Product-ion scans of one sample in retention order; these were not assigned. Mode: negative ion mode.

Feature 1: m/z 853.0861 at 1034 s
853.0861/10000
402.7202/2242
399.0591/2407
213.0141/2861

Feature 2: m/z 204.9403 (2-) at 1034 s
204.9404/2983
162.8930/10000
161.8495/1208
160.8416/1171
157.8625/965
125.8725/4001

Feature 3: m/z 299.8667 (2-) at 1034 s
299.8659/469
263.8900/10000
262.8821/2600
261.8929/5024
260.8846/1332
248.8662/1865
246.8694/1017
221.8425/4368
219.8453/2456
217.4166/566
187.9416/511
112.9847/1670
68.9948/549

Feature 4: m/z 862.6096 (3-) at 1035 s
301.6609/10000

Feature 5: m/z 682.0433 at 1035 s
682.0445/5137
650.0552/1145
453.0339/10000
215.9972/2484
215.9706/1447
213.0144/3569
143.0110/1895

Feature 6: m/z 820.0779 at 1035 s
820.0781/10000
724.0401/1530
713.9219/1949
309.3084/1328
240.2761/1326
197.0556/1364
153.9063/1293
153.8021/1387
99.1235/1221
76.9609/1276
65.9543/1500
59.9262/1437
58.0363/1346

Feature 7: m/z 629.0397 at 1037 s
629.0396/10000
609.0244/188
594.0909/152
529.6755/150
481.0146/160
455.7201/136
408.0641/152
219.0420/258
219.0180/448
120.9786/117
116.9284/139
103.9685/128

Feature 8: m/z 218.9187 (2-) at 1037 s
201.8350/1461
198.9988/2098
198.9816/2430
190.9924/1488
186.8884/681
178.9923/1906
174.9898/5195
170.9871/1609
160.8417/10000
159.8934/1230
158.8923/1759
157.8850/640
143.8982/782
142.8975/1085
132.9897/876
129.8666/785
60.9459/628
60.9429/655

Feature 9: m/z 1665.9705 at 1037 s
1098.4503/5029
710.8966/10000
710.7651/6670
483.9940/3992
396.4740/4468
301.7113/8760
247.5451/4534
187.6731/3667
115.7759/3606

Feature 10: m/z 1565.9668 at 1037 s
1503.3180/2688
1001.3257/2830
674.1959/2844
341.6660/2391
218.0705/10000
218.0448/4028
177.6060/2124
169.3189/2598

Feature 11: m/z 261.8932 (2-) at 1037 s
261.8929/4583
246.8693/3635
243.8096/1125
242.9186/1846
228.9027/2040
225.7986/978
224.9078/901
223.8392/2174
220.8542/827
219.8455/10000
218.0405/762
210.8924/1049
202.8872/610
184.8765/479
160.8417/7734
153.8681/1199
99.9248/1180

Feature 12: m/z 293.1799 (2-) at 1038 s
293.1797/10000
272.9975/527
252.9872/462
219.0227/403
96.9592/5103

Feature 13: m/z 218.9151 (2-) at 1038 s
201.8350/1464
198.9992/2393
198.9824/2676
190.9928/1080
184.8769/665
178.9926/1997
175.0372/738
174.9894/4112
170.9867/1166
160.8416/10000
159.8933/1224
158.8921/1283
157.8851/877
154.9925/752
143.8980/871
142.8974/808
129.8665/978
60.5848/679

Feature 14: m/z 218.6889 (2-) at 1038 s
198.9994/5168
198.9814/4708
190.9932/2205
186.8883/1325
178.9932/3576
175.0379/2062
174.9896/10000
172.8838/1021
170.9872/2819
159.8596/2656
158.8929/4448
157.8851/1674
154.9930/1052
142.8977/2538
135.0244/963
132.9901/2023
127.8694/8365
61.9873/1493

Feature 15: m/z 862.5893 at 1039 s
293.7580/3134
213.0143/10000

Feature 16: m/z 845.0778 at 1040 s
845.0743/10000
702.7271/3955
702.6085/4248
448.5247/4285
358.2439/3569
300.0406/4431
68.0968/3154
60.9351/8237

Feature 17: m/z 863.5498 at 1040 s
583.2437/1996
435.0243/2437
218.1275/10000
213.0143/6280
169.0424/2328
136.0496/2042
93.9030/2345

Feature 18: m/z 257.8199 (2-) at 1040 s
221.8425/10000
219.8456/4783

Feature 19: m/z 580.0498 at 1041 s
580.0506/10000
570.8046/70
560.0434/225
559.0358/218
491.0459/187
489.6813/58
471.0312/75
456.1691/59
378.6612/60
367.0355/837
218.9910/203
160.8421/63

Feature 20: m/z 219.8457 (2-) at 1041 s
219.8456/10000
215.3046/114
215.2788/323
202.8869/117
201.8793/97
201.8353/235
187.8882/104
184.8762/149
160.8417/2196
159.8942/232
158.8855/119
143.8983/158
129.8666/205

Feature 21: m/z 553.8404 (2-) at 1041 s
280.8683/2507
231.9330/2312
219.3309/8521
214.6950/2098
188.6688/1989
187.9422/4888
169.0384/1931
162.9329/10000
158.9380/2173
146.9379/3093
144.9235/2386
127.2684/2120
119.2651/1929
118.9428/6021
99.9246/2113
96.6608/2043
60.5777/3474
56.0893/1930

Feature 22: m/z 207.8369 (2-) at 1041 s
207.8386/451
163.8466/4521
162.8387/4106
161.8852/458
159.8597/2715
157.8627/1329
127.8696/10000
125.8725/5430

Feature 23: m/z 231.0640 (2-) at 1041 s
231.0639/10000
218.7037/1039
211.0009/1777
190.9928/1400
187.9419/2734
186.9345/1742
175.9415/4082
167.0675/2690
159.0423/4761
144.9225/1203
143.9513/1886
142.9435/1101
129.9354/1404
127.8696/1537
116.9277/1761
115.9199/2455
100.9325/1171
99.9249/3362

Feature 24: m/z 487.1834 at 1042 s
487.1835/6074
259.1068/10000
218.9465/1306
173.0579/883
85.0396/689
73.0398/7744

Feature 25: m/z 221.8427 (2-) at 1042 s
221.8426/10000
219.1062/223
203.8319/218
176.8371/409
162.8387/3101
161.8944/219
121.0285/144

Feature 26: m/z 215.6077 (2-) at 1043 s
219.1168/433
194.9874/924
182.8586/622
170.8706/426
166.9919/594
157.8628/2715
126.8805/550
125.8725/10000

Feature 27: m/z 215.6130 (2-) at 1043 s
219.0977/511
194.9876/942
182.8591/571
166.9918/700
157.8626/2612
126.8805/708
125.8725/10000

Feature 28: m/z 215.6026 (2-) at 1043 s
219.0980/518
194.9874/847
182.8600/664
166.9919/525
157.8627/2771
126.8803/748
125.8725/10000

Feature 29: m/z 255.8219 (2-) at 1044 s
219.8456/10000

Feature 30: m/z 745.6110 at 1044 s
577.8958/9507
386.0302/8066
301.7061/10000
228.9925/8037

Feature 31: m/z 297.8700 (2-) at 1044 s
261.8930/10000
260.8851/2905
246.8691/1967
242.9190/462
228.9034/472
219.8454/4375
215.9748/451
215.9478/518

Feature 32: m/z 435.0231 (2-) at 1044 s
435.0236/10000
415.0214/144
395.0031/102
374.9925/93
367.0176/71
347.0128/192
327.0064/326
289.9594/65
233.0081/82
219.0382/247
186.5156/57
143.1687/58
123.8166/56
64.7581/53
60.5836/107

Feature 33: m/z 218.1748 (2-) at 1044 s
198.9998/563
198.9807/518
178.9926/490
174.9899/1586
170.9870/489
159.8596/3008
158.8925/771
158.8465/963
142.8973/641
128.8773/716
127.8696/10000

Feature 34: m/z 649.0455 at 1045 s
649.0466/10000
629.0430/385
580.0466/208
521.0217/120
435.0233/2047
434.0278/139
387.0240/268
367.0200/238
327.0065/156
213.0151/338
97.8528/121
60.9392/182
60.9361/258

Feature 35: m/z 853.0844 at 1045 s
853.0900/10000
543.4377/2668
425.0376/2419
411.8005/2015
411.1219/2415
361.7351/2224
228.8908/2527
95.0168/2020
63.0394/1783

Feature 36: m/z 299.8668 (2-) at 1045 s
299.8665/435
263.8902/10000
262.8819/2622
261.8931/4600
260.8848/1382
248.8665/2087
246.8700/768
228.9034/505
221.8426/4160
219.8459/1887
218.8526/719
187.9418/599
112.9849/1964
68.9949/594

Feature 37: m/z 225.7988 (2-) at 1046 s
243.8096/1644
225.7990/1214
99.9249/10000
97.9304/407

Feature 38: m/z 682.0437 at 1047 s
682.0428/4976
650.0505/923
453.0338/10000
239.0116/544
215.9894/3655
213.0145/3857
143.0106/2074

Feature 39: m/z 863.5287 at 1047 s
702.3064/3924
579.2820/2698
435.0247/3161
367.0206/2671
347.1162/2247
342.7129/3062
285.8752/3433
213.0153/10000
140.8722/3005
95.9333/2502
84.9391/2682
81.0506/2320
78.0836/2482
60.9364/6779

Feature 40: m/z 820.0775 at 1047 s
820.0754/10000
588.3246/1462
583.8951/1229
559.3661/1187
241.1264/1400
170.0214/1440
128.8702/1348

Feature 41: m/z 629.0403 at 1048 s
629.0398/10000
627.0389/150
609.0298/260
545.0814/159
531.5734/157
521.0210/172
416.0241/158
387.8950/145
385.3004/138
345.3098/145
326.9048/134
285.7535/157
218.7884/242
218.7654/652
181.8077/143
146.1244/204
115.9124/137
65.0986/133

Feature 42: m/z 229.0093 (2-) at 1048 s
247.8040/201
246.8071/234
229.0101/10000
219.1163/344
209.0029/509
204.8852/391
188.9967/439
186.8733/198
182.8286/141
178.9929/162
157.8626/267
142.9917/174
125.8726/905
101.9232/145
100.9250/1127
99.9249/1216
92.9947/180
80.9159/3503

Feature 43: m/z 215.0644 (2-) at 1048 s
219.1274/925
197.1183/402
195.0065/483
194.9882/2157
182.8598/3503
166.9921/1467
159.0423/590
157.8626/2581
153.1279/414
128.9952/514
126.8802/728
125.8725/10000

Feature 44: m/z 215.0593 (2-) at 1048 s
219.1286/449
219.0998/422
195.0069/693
194.9871/2715
182.8591/3950
171.1028/403
166.9924/1263
159.0427/612
157.8626/2849
153.1277/420
128.9954/575
126.8806/461
125.8725/10000

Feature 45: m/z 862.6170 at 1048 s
701.6060/4735
612.4456/3340
486.5588/4300
435.0286/4428
416.0494/3462
384.2958/3286
317.8386/3389
213.0143/10000
154.0661/3340
103.8626/2983
78.0978/2961
60.9323/8240

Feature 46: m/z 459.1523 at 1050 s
459.1520/2854
245.0910/10000

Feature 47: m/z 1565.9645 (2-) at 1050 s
1053.2825/4619
958.8887/4663
862.1564/3928
272.1330/3784
219.0339/10000
219.0104/7358
144.9455/3997

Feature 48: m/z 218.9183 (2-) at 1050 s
215.5623/3926
201.8351/2009
198.9996/1818
198.9819/2937
190.9927/845
184.8764/846
178.9922/1692
175.0374/906
174.9896/4211
170.9866/1229
160.8415/10000
159.8934/1141
158.8938/2229
157.8844/1177
143.8981/983
142.8975/1453
129.8665/1516
60.8087/1090

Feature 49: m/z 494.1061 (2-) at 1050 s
494.1089/2720
458.1299/7397
456.1335/2490
376.0496/635
307.2436/594
297.4398/621
222.8501/10000
220.8536/4819
215.5741/4363
215.5474/2952
204.8394/2554
202.8885/889
184.8755/992
159.8660/577
69.8569/726
60.8060/1511
59.7470/649
55.5522/622

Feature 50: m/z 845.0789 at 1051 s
845.0774/10000
441.1021/1323
326.7838/1406
100.9324/1254

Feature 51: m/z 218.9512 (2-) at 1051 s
201.8345/1295
198.9997/1855
198.9819/2294
190.9919/956
187.8886/693
186.8885/956
178.9925/1293
175.0371/1144
174.9896/4288
170.9869/1418
160.8417/10000
159.8936/1300
158.8935/2136
157.8846/1122
143.8983/696
142.8975/1318
132.9900/662
129.8664/1402

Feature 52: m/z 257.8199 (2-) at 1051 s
221.8426/10000
219.8456/4604

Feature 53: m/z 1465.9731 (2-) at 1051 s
709.1219/8438
301.7074/10000
298.7545/2198
192.1321/1925
166.2804/2776
154.1584/2051

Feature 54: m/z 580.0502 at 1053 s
580.0508/10000
560.0475/242
559.0381/165
534.0089/59
529.5617/67
516.2190/62
491.0505/152
447.4578/69
367.0354/929
219.0129/176
218.9886/110

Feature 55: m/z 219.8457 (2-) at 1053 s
219.8456/10000
202.8872/143
201.8804/81
201.8351/296
187.8883/89
184.8759/150
160.8417/1837
159.8937/222
158.8849/94
143.8980/116
129.8666/201

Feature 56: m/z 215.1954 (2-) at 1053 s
219.1223/555
194.9874/1389
182.8595/2505
166.9922/800
157.8626/2703
126.8803/776
125.8725/10000

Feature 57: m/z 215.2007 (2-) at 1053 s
194.9875/1443
182.8597/2462
170.8707/482
166.9928/793
157.8627/2908
128.9950/419
126.8801/645
125.8725/10000

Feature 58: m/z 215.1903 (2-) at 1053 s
219.1093/729
194.9873/1339
182.8594/3276
166.9922/856
157.8627/2573
128.9952/422
126.8802/651
125.8725/10000

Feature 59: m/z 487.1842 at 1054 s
487.1841/6138
259.1071/10000
173.0582/911
85.0397/626
73.0398/6899

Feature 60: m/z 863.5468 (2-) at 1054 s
435.0207/3672
391.7763/2632
366.1305/2496
219.1009/10000
213.0141/6267
133.1487/2553
127.9635/2297
109.8905/2344
76.1804/2388
75.6085/2409
60.5813/2356

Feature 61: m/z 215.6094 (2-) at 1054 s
219.1171/451
194.9875/610
182.8596/720
157.8627/2795
126.8805/674
125.8726/10000

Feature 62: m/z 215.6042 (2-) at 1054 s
218.9411/500
194.9874/675
182.8584/677
170.8704/404
166.9925/423
157.8625/2905
126.8804/770
125.8725/10000

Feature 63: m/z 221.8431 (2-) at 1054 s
221.8426/10000
218.9311/173
203.8320/232
176.8367/270
162.8387/2793
161.8939/277
160.8858/154
154.9920/124
145.8982/161

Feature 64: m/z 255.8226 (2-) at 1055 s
219.8456/10000

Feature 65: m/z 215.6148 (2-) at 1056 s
194.9883/648
182.8584/910
170.8707/406
157.8627/2881
126.8801/594
125.8725/10000

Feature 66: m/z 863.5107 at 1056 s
215.9613/10000
213.0150/3196
121.8871/995

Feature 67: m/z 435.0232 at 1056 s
435.0236/10000
415.0149/223
395.0059/56
354.9948/56
347.0124/263
327.0084/296
217.0530/145
217.0277/255
162.8390/64

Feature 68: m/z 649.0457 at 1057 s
649.0464/10000
629.0461/272
580.0538/244
517.1412/124
501.0186/140
435.0245/1570
387.0277/194
367.0168/204
347.0092/252
271.2678/106
247.2604/114
213.0146/343
133.9958/114
76.9812/100
72.0160/101
60.9381/221
60.9351/230

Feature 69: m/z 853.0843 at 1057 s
853.0911/10000
342.2514/1593
340.0731/1730
218.7122/7769
113.6924/1724
106.1739/1707
66.6013/1517
60.5943/2468

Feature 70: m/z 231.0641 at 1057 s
231.0639/10000
218.0605/1132
211.0006/1388
190.9926/1160
187.9417/2869
186.9342/2491
175.9416/4387
167.0674/2947
159.0423/4358
144.9226/1057
143.9516/2083
142.9436/1254
129.9358/1417
127.8696/1869
116.9278/1882
115.9199/2590
100.9325/1382
99.9249/3796

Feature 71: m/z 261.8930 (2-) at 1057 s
261.8930/5049
246.8694/4331
243.8087/916
242.9190/2198
228.9029/2257
225.7990/880
224.9069/775
223.8394/2021
220.8530/783
219.8457/10000
210.8918/1136
202.8882/683
201.8352/446
184.8767/544
160.8417/6094
153.8678/1014
99.9249/1062

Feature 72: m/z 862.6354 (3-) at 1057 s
435.0205/5450
301.7041/10000

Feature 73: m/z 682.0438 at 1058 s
682.0435/4500
650.0524/651
453.0336/10000
229.0097/521
213.0142/2832
143.0110/1743
60.9371/795

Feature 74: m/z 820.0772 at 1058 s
820.0776/5425
691.9949/955
215.9879/10000
87.5341/1080
60.7545/1589

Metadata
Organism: Danio rerio
Acquired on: Thermo Q Exactive HF-X Orbitrap
This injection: genotype: tango2 mutant; method: reversed phase C18, positive/negative switching, lipidomics; material: muscle; time: 4 weeks; chromatography: Reversed phase; ACQUITY UPLC BEH C18 (100 x 2.1mm,1.7um)
Title: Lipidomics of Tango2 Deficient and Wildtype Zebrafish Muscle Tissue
